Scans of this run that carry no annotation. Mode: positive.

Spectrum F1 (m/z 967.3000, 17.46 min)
502.2286, 14 | 524.2748, 20 | 745.4370, 16 | 778.6879, 27
804.4608, 100 | 805.7070, 54 | 829.5317, 51 | 830.5273, 16
842.4880, 18 | 872.4560, 18 | 878.7328, 33 | 882.5540, 19
906.5392, 13 | 907.4589, 37 | 908.3818, 17 | 921.7245, 17
939.9323, 13 | 949.7968, 29

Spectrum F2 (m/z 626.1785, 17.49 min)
149.0449, 6 | 163.0606, 4 | 221.0844, 15 | 237.0795, 14
239.0952, 5 | 266.9989, 4 | 281.0512, 12 | 285.0098, 9
299.0618, 9 | 355.0700, 100 | 371.0646, 3 | 400.9846, 8
415.0370, 7 | 418.9955, 3 | 489.0558, 3

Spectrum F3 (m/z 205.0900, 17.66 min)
104.0702, 5 | 117.8351, 4 | 163.9688, 25 | 199.9456, 3
205.0862, 100

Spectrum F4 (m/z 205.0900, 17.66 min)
148.9976, 100 | 161.1856, 4 | 163.9198, 44 | 165.0166, 2
178.0412, 2

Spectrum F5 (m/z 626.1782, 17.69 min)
149.0450, 6 | 163.0606, 6 | 221.0845, 17 | 237.0796, 23
239.0952, 5 | 266.9991, 4 | 281.0514, 14 | 285.0099, 7
299.0620, 10 | 341.0182, 2 | 355.0702, 100 | 371.0651, 6
400.9846, 9 | 415.0372, 8 | 418.9957, 3 | 429.0883, 2
489.0560, 4

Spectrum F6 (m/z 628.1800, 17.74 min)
149.0450, 12 | 163.0605, 13 | 221.0846, 21 | 223.0809, 10
237.0796, 31 | 238.0796, 8 | 239.0769, 14 | 281.0517, 13
283.0484, 10 | 285.0096, 9 | 287.0067, 6 | 299.0622, 11
301.0592, 8 | 355.0704, 68 | 356.0709, 42 | 357.0679, 100
402.9834, 15 | 417.0359, 12

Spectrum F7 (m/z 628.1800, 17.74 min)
236.9992, 50 | 238.0363, 19 | 238.9909, 24 | 283.0114, 2
341.2114, 56 | 342.2375, 14 | 354.9817, 62 | 356.0110, 38
357.0035, 100 | 372.9843, 4 | 395.2941, 3 | 577.5491, 2
578.8547, 74 | 595.1078, 27 | 610.1021, 7 | 611.0919, 25

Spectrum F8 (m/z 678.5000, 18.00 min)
95.0853, 4 | 97.1012, 3 | 109.1012, 4 | 121.1012, 3
123.1165, 2 | 184.0736, 12 | 209.1902, 4 | 210.1937, 4
254.2561, 2 | 535.4720, 11 | 536.4766, 11 | 537.4792, 100

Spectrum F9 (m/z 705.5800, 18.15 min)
184.0733, 100 | 185.0770, 25 | 186.0778, 10

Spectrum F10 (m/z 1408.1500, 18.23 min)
685.6006, 3 | 686.5544, 4 | 703.5776, 99 | 704.5697, 100
705.5355, 18 | 717.4788, 3 | 718.5854, 4 | 886.5615, 53
887.6111, 71 | 888.6472, 15

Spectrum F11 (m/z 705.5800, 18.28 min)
124.9999, 3 | 184.0734, 100 | 185.0770, 27 | 186.0778, 11

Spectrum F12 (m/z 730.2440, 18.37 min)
184.0227, 4 | 237.0424, 19 | 311.0836, 3 | 680.5278, 14
681.1461, 100

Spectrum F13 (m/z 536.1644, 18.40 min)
147.0658, 13 | 149.0450, 52 | 167.0557, 7 | 221.0847, 14
223.0640, 12 | 225.0433, 4 | 239.0953, 5 | 281.0515, 100
299.0621, 74 | 326.9663, 12 | 341.0180, 15 | 344.9770, 16
355.0710, 3 | 359.0291, 12 | 415.0374, 54 | 503.1077, 4

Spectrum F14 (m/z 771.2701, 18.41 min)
184.0157, 100 | 184.9702, 7 | 647.5278, 2 | 711.4164, 24
712.4841, 11

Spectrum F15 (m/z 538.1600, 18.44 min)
147.0657, 24 | 149.0449, 91 | 151.0416, 26 | 167.0553, 14
221.0845, 16 | 223.0660, 14 | 281.0511, 85 | 282.0517, 39
283.0486, 100 | 299.0617, 66 | 300.0620, 33 | 301.0592, 79
328.9630, 16 | 343.0154, 22 | 346.9740, 28 | 361.0262, 18
416.0381, 14 | 417.0351, 87

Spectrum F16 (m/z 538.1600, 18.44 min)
281.0247, 11 | 282.0494, 6 | 283.0323, 14 | 299.0231, 3
301.0226, 3 | 505.0108, 52 | 521.0259, 100

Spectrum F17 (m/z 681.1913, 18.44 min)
149.0450, 9 | 163.0606, 28 | 181.0710, 5 | 207.0320, 2
221.0847, 9 | 223.0632, 2 | 225.0431, 5 | 237.0796, 100
239.0946, 3 | 281.0514, 10 | 285.0098, 2 | 299.0619, 8
311.0984, 6 | 341.0182, 2 | 355.0703, 6

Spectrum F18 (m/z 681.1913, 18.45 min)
162.9455, 10 | 206.9701, 7 | 223.0516, 4 | 237.0039, 100
311.0968, 12 | 355.0576, 3 | 384.9784, 7 | 429.0471, 4
459.0139, 7

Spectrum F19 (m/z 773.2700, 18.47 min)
109.8532, 5 | 148.9432, 5 | 153.9182, 4 | 167.9908, 5
184.0733, 100 | 185.0770, 30 | 186.0767, 16 | 231.9814, 5
242.7759, 5 | 271.8843, 4 | 282.2929, 5 | 314.9938, 5
393.8817, 4 | 399.2469, 5 | 639.4394, 5

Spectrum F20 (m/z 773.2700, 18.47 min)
166.1566, 9 | 184.0385, 100 | 185.0947, 22 | 186.1354, 14
386.4035, 6 | 388.3426, 17 | 389.3914, 4 | 400.0997, 7
460.5165, 6 | 528.3808, 5 | 573.6583, 7 | 592.5123, 5
675.6743, 6 | 712.5056, 6 | 713.4846, 49 | 714.7391, 7
744.6821, 4 | 760.3254, 7

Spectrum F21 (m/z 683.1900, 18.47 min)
149.0449, 9 | 151.0411, 3 | 163.0605, 32 | 164.0597, 4
165.0574, 5 | 181.0710, 5 | 221.0842, 9 | 225.0427, 4
237.0793, 100 | 238.0799, 26 | 239.0760, 30 | 281.0512, 8
282.0540, 3 | 283.0491, 4 | 299.0635, 4 | 311.0978, 4
357.0669, 4 | 542.4868, 3

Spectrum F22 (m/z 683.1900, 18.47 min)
162.9473, 12 | 207.0115, 6 | 209.0737, 4 | 223.1404, 5
236.9973, 100 | 237.9831, 40 | 239.0150, 46 | 311.1042, 9
312.1780, 6 | 313.1015, 7 | 385.0874, 7 | 386.0792, 5
387.0871, 8 | 431.1251, 6 | 459.2083, 5 | 460.0863, 7
461.0592, 11 | 542.3709, 4

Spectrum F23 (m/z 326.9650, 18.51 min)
311.9410, 1 | 326.9654, 100

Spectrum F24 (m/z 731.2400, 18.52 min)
163.0606, 3 | 184.0732, 41 | 185.0768, 6 | 237.0794, 100
238.0799, 43 | 311.0978, 6 | 312.0986, 4

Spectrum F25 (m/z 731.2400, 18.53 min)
184.0527, 13 | 185.0505, 2 | 237.1800, 13 | 238.1298, 6
682.0905, 100

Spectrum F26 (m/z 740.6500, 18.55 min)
184.0317, 100 | 185.0142, 24 | 186.0457, 9 | 599.4688, 10
722.6145, 16

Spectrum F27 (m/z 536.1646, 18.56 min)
147.0656, 13 | 149.0448, 53 | 167.0554, 7 | 221.0843, 15
223.0637, 11 | 225.0427, 4 | 239.0948, 5 | 281.0511, 100
299.0616, 77 | 326.9658, 12 | 341.0175, 15 | 344.9766, 17
355.0703, 3 | 359.0287, 11 | 415.0368, 58 | 503.1060, 3

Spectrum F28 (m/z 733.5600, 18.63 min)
184.0299, 100 | 185.0477, 17 | 683.3144, 3 | 684.1384, 31

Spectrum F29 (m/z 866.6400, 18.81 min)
281.1190, 5 | 282.1379, 2 | 355.0681, 21 | 356.1064, 9
357.0795, 13 | 371.0832, 3 | 428.9462, 3 | 430.0694, 3
431.1231, 7 | 447.1069, 3 | 504.0695, 2 | 504.9757, 3
578.5159, 5 | 801.1571, 6 | 808.5236, 100 | 817.0355, 17
831.1797, 13 | 866.6499, 2

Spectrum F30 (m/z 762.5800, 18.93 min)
124.9999, 5 | 184.0735, 100 | 185.0771, 44 | 186.0779, 48
187.0813, 10

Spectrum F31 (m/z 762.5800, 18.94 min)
184.0082, 100 | 185.0100, 64 | 185.9953, 65 | 187.0043, 14

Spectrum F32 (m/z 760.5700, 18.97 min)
184.0157, 100 | 184.9794, 24 | 185.9929, 10

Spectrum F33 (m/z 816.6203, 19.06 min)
97.0624, 5 | 121.1631, 5 | 184.0736, 100 | 224.7482, 5
297.7157, 6 | 305.7162, 6 | 342.0360, 5 | 502.3301, 53
503.3345, 15 | 504.3473, 26 | 505.3488, 12 | 526.3295, 10
576.1372, 6 | 595.7617, 6 | 669.0448, 7 | 676.8776, 6

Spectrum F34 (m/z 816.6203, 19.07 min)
184.1963, 5 | 478.3732, 4 | 502.3485, 25 | 503.3226, 12
504.2836, 18 | 505.3535, 4 | 506.4345, 3 | 526.3564, 6
527.3235, 4 | 626.6453, 3 | 633.5255, 3 | 675.2119, 38
676.0247, 22 | 687.2761, 4 | 688.1580, 10 | 757.6418, 17
758.5063, 100 | 799.6973, 4

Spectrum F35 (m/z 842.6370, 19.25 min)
104.0296, 4 | 146.9821, 38 | 184.0733, 79 | 187.8518, 5
200.7816, 4 | 216.8167, 4 | 445.2740, 5 | 446.2805, 5
466.4206, 5 | 481.3084, 5 | 500.7134, 6 | 598.4656, 5
630.3638, 5 | 637.5189, 20 | 659.5013, 100 | 687.1587, 5
757.7891, 5 | 783.4887, 14

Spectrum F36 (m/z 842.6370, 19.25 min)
184.1124, 3 | 659.4991, 18 | 782.5847, 8 | 783.4943, 100
784.5685, 67 | 806.5533, 2 | 824.4321, 4 | 825.6516, 2

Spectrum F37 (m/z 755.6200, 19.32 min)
184.0735, 100 | 185.0771, 24 | 186.0778, 10 | 755.6212, 5

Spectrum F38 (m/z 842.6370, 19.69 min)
184.0863, 5 | 308.0173, 3 | 458.2192, 3 | 462.3317, 4
528.3945, 6 | 529.4984, 5 | 550.2900, 3 | 659.5452, 8
701.4127, 14 | 781.5886, 4 | 782.5486, 9 | 783.5230, 46
784.5309, 100 | 796.6343, 4 | 806.6248, 3 | 810.6635, 4
824.5305, 6 | 825.4297, 5

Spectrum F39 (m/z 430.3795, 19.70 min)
136.0455, 3 | 163.0410, 9 | 164.0369, 42 | 165.0287, 100
166.0221, 18 | 175.0039, 5 | 177.0172, 3 | 191.0955, 5
201.0975, 3 | 205.0318, 47 | 205.9834, 8 | 219.0505, 6
233.1286, 3 | 387.3097, 12 | 401.4139, 10 | 402.3027, 10
411.3846, 8 | 412.3157, 13

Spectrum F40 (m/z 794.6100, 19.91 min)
183.9978, 85 | 611.4558, 30 | 734.6122, 9 | 735.4258, 100
736.0472, 3

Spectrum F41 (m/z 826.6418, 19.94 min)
184.0644, 48 | 464.4487, 26 | 465.3139, 12 | 488.3852, 11
490.4362, 23 | 491.4330, 19 | 520.3157, 10 | 629.2401, 13
643.4711, 19 | 741.5831, 12 | 766.9200, 19 | 767.6395, 100
768.5854, 65 | 782.6778, 11 | 784.5166, 14 | 790.6242, 11
794.6683, 30 | 808.5875, 21

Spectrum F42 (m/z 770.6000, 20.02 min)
184.0168, 100 | 185.0185, 27 | 186.0143, 11

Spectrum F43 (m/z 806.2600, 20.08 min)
146.9819, 4 | 163.0605, 3 | 184.0735, 8 | 223.0638, 3
237.0796, 100 | 238.0802, 27 | 239.0761, 26 | 311.0978, 5
313.0956, 3 | 623.5027, 8

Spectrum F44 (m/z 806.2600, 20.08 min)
237.0066, 18 | 237.9828, 6 | 239.0002, 6 | 535.0262, 2
623.4113, 5 | 747.4221, 15 | 755.3646, 3 | 756.9814, 100

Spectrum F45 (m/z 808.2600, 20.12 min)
146.9819, 5 | 163.0605, 4 | 184.0734, 34 | 223.0643, 2
237.0797, 100 | 238.0801, 48 | 239.0761, 63 | 240.0771, 14
241.0725, 5 | 311.0973, 4 | 312.0998, 3 | 313.0958, 6
624.5038, 6 | 625.5173, 2

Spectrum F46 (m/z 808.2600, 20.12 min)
184.0109, 3 | 237.0730, 12 | 238.0487, 7 | 239.0578, 10
240.0407, 3 | 624.5049, 3 | 748.4590, 11 | 749.4504, 3
757.3826, 3 | 758.2744, 16 | 759.1287, 100

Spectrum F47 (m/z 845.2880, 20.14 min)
183.9503, 35 | 464.4091, 29 | 465.2520, 9 | 550.5124, 9
551.5200, 27 | 552.3284, 6 | 553.4579, 4 | 661.5444, 12
662.4548, 7 | 665.4428, 5 | 756.5401, 13 | 757.5970, 6
784.5056, 12 | 785.4483, 100 | 786.4680, 57 | 797.3779, 7
826.6165, 5 | 832.4120, 5

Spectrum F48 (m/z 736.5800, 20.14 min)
184.0485, 100 | 185.0328, 25 | 186.0569, 10

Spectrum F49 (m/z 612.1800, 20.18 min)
149.0449, 23 | 221.0845, 37 | 222.0851, 11 | 223.0808, 14
239.0952, 13 | 266.9992, 9 | 281.0513, 17 | 282.0517, 9
283.0489, 13 | 285.0099, 20 | 287.0070, 15 | 299.0619, 13
301.0594, 10 | 355.0704, 69 | 356.0709, 49 | 357.0680, 100
402.9827, 18 | 417.0355, 13

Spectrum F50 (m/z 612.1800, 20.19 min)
220.9983, 5 | 222.9892, 2 | 266.8905, 3 | 280.9760, 5
281.9891, 3 | 282.9799, 4 | 354.9772, 78 | 355.9898, 65
356.9789, 100 | 371.0674, 4 | 372.0205, 3 | 373.0028, 4
416.9319, 2 | 577.9884, 3 | 579.0115, 7 | 595.0444, 2

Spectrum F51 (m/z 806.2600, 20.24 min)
163.0605, 3 | 184.0731, 5 | 223.0637, 3 | 237.0794, 100
238.0797, 27 | 239.0758, 28 | 311.0972, 5 | 312.0992, 2
313.0949, 2

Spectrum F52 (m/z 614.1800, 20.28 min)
221.0261, 4 | 222.1379, 2 | 222.9469, 3 | 268.9383, 2
280.9352, 4 | 282.9999, 3 | 285.0220, 2 | 355.0030, 26
356.0267, 24 | 356.9951, 100 | 357.9577, 51 | 358.9652, 70
373.0407, 4 | 373.9569, 2 | 375.0107, 4 | 581.0892, 13
597.1372, 5

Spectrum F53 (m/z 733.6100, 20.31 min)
184.0734, 100 | 185.0771, 24 | 186.0779, 10

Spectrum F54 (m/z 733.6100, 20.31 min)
184.0539, 100 | 185.0271, 29 | 186.0824, 13 | 715.5783, 22

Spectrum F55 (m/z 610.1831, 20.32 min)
147.0656, 4 | 149.0450, 15 | 221.0845, 30 | 225.0430, 2
239.0953, 9 | 266.9990, 10 | 281.0513, 20 | 285.0099, 22
299.0619, 14 | 326.9661, 2 | 344.9768, 4 | 355.0703, 100
400.9847, 14 | 415.0372, 11 | 418.9954, 5 | 489.0562, 3

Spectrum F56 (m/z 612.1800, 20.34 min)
149.0450, 23 | 221.0845, 36 | 222.0849, 9 | 223.0806, 15
239.0949, 12 | 266.9999, 9 | 281.0516, 17 | 283.0483, 13
285.0101, 22 | 286.0096, 10 | 287.0068, 15 | 299.0614, 12
301.0597, 11 | 355.0702, 61 | 356.0707, 40 | 357.0677, 100
402.9828, 19 | 417.0348, 15

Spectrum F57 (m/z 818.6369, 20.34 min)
183.9718, 12 | 758.5535, 3 | 759.5483, 22 | 760.5837, 100
761.2212, 2

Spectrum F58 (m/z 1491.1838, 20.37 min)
730.8893, 5 | 731.5369, 51 | 745.5186, 4 | 760.4944, 94
774.4642, 10 | 943.5190, 100

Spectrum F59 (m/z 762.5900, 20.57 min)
184.0101, 100 | 185.0025, 30 | 186.0179, 12 | 378.2224, 5

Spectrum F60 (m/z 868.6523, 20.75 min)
464.2972, 4 | 808.5154, 16 | 809.5822, 18 | 810.6801, 100
811.6684, 3 | 832.4731, 4

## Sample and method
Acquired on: LTQ Velos ETD
Run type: pooled QC
Method: LC-MS/MS lipidomics, positive mode
Project: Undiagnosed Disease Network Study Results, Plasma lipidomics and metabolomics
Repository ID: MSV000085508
